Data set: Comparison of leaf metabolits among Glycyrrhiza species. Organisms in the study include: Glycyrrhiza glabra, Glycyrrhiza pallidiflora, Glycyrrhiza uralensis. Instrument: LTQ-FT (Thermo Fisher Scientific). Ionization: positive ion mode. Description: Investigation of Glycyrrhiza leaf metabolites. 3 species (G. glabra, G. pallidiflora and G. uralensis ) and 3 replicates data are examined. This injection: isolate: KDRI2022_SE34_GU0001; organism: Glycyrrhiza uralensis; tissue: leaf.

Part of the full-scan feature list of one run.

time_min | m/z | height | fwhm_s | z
32.96 | 570.078 | 1.1e5 | 18 | 2
33.08 | 433.113 | 2.5e5 | 10 | 1
33.11 | 378.036 | 2.1e5 | 14 | -
33.13 | 589.193 | 1.7e5 | 12 | 1
33.13 | 624.230 | 1.2e5 | 12 | 1
33.16 | 581.115 | 1.2e5 | 10 | 1
33.16 | 629.185 | 1.2e5 | 12 | 1
33.18 | 376.038 | 1.8e5 | 14 | -
33.30 | 503.211 | 9.9e4 | 10 | 1
33.32 | 378.036 | 1.9e5 | 7 | -
33.35 | 235.181 | 1.8e5 | 11 | 1
33.42 | 449.108 | 6.8e5 | 11 | 1
33.42 | 471.090 | 3.2e5 | 13 | 1
33.42 | 631.203 | 1.4e5 | 11 | 1
33.42 | 828.295 | 1.2e5 | 10 | 1
33.42 | 449.094 | 9.9e4 | 11 | 1
33.44 | 919.193 | 1.0e5 | 10 | 1
33.61 | 235.181 | 1.7e5 | 16 | 1
33.63 | 376.038 | 1.9e5 | 25 | 1
33.63 | 393.116 | 1.2e5 | 6 | 1
33.70 | 388.161 | 2.8e5 | 11 | 1
33.70 | 393.116 | 1.9e5 | 8 | 1
33.79 | 235.181 | 1.9e5 | 26 | 1
33.79 | 463.124 | 1.4e5 | 10 | 1
33.96 | 378.035 | 1.7e5 | 6 | -
33.99 | 573.087 | 1.0e5 | 10 | 1
34.01 | 552.107 | 1.3e5 | 7 | 1
34.04 | 551.105 | 4.4e5 | 10 | 1
34.06 | 471.094 | 5.9e5 | 7 | 1
34.06 | 919.195 | 3.6e5 | 9 | 1
34.06 | 378.036 | 2.8e5 | 10 | 1
34.06 | 449.116 | 2.0e5 | 12 | -
34.06 | 224.555 | 1.5e5 | 6 | -
34.06 | 287.057 | 1.2e5 | 6 | -
34.11 | 449.108 | 1.7e6 | 13 | 1
34.11 | 471.090 | 4.1e5 | 13 | 1
34.11 | 450.112 | 3.9e5 | 13 | 1
34.11 | 449.094 | 3.1e5 | 12 | 1
34.11 | 649.270 | 2.9e5 | 9 | 1
34.11 | 644.313 | 2.8e5 | 7 | 1
34.11 | 627.287 | 1.6e5 | 7 | 1
34.11 | 472.094 | 1.1e5 | 13 | 1
34.16 | 366.176 | 1.6e5 | 6 | -
34.18 | 376.039 | 2.8e5 | 16 | -
34.18 | 235.181 | 1.7e5 | 6 | 1
34.18 | 371.132 | 1.6e5 | 9 | 1
34.20 | 533.130 | 7.2e5 | 10 | 1
34.20 | 555.112 | 1.2e5 | 10 | 1
34.32 | 563.140 | 1.1e5 | 10 | 1
34.35 | 889.206 | 2.0e5 | 9 | 1
34.37 | 235.181 | 1.6e5 | 6 | -
34.37 | 479.119 | 1.2e5 | 9 | 1
34.42 | 972.411 | 1.1e5 | 7 | 1
34.47 | 376.038 | 2.3e5 | 19 | 1
34.57 | 771.200 | 6.7e5 | 9 | 1
34.57 | 771.159 | 1.6e5 | 9 | 1
34.77 | 376.038 | 2.0e5 | 19 | -
34.86 | 235.181 | 2.0e5 | 36 | -
34.93 | 557.091 | 4.5e5 | 11 | 1
34.93 | 1086.240 | 1.3e5 | 8 | 1
34.93 | 632.229 | 9.7e4 | 8 | 1
34.95 | 535.109 | 4.7e6 | 9 | 1
34.95 | 535.090 | 8.1e5 | 9 | 1
34.95 | 1091.196 | 2.5e5 | 8 | 1
34.95 | 378.036 | 2.4e5 | 12 | 1
34.95 | 1069.213 | 2.3e5 | 8 | 1
34.95 | 267.554 | 1.7e5 | 5 | 2
34.97 | 267.555 | 1.3e5 | 8 | 2
35.04 | 376.039 | 2.4e5 | 16 | 1
35.04 | 974.354 | 1.9e5 | 8 | 1
35.04 | 235.181 | 1.5e5 | 6 | -
35.04 | 979.309 | 1.3e5 | 6 | 1
35.04 | 873.211 | 1.3e5 | 8 | 1
35.06 | 440.250 | 2.3e6 | 9 | 1
35.06 | 862.467 | 1.4e6 | 7 | 1
35.06 | 867.423 | 1.1e6 | 7 | 1
35.06 | 445.205 | 9.2e5 | 9 | 1
35.06 | 845.440 | 4.2e5 | 7 | 1
35.06 | 862.416 | 3.6e5 | 7 | 1
35.06 | 423.223 | 2.8e5 | 9 | 1
35.06 | 867.371 | 2.7e5 | 7 | 1
35.06 | 862.449 | 2.0e5 | 7 | 1
35.06 | 867.404 | 1.9e5 | 7 | 1
35.19 | 565.120 | 5.4e5 | 8 | 1
35.19 | 587.102 | 1.0e5 | 8 | 1
35.21 | 457.208 | 9.8e4 | 13 | 1
35.33 | 519.114 | 1.9e5 | 9 | 1
35.36 | 535.109 | 6.0e5 | 8 | 1
35.36 | 423.223 | 1.2e5 | 9 | 1
35.38 | 440.250 | 7.2e5 | 9 | 1
35.38 | 445.205 | 3.6e5 | 9 | 1
35.38 | 862.467 | 2.8e5 | 6 | 1
35.38 | 867.422 | 1.9e5 | 6 | 1
35.38 | 440.236 | 1.0e5 | 9 | -
35.41 | 563.213 | 1.2e5 | 8 | 1
35.41 | 742.294 | 1.1e5 | 8 | 1
35.43 | 376.039 | 2.3e5 | 24 | -
35.43 | 378.036 | 2.3e5 | 9 | -
35.49 | 482.260 | 1.0e6 | 9 | 1
35.49 | 487.216 | 7.7e5 | 9 | 1
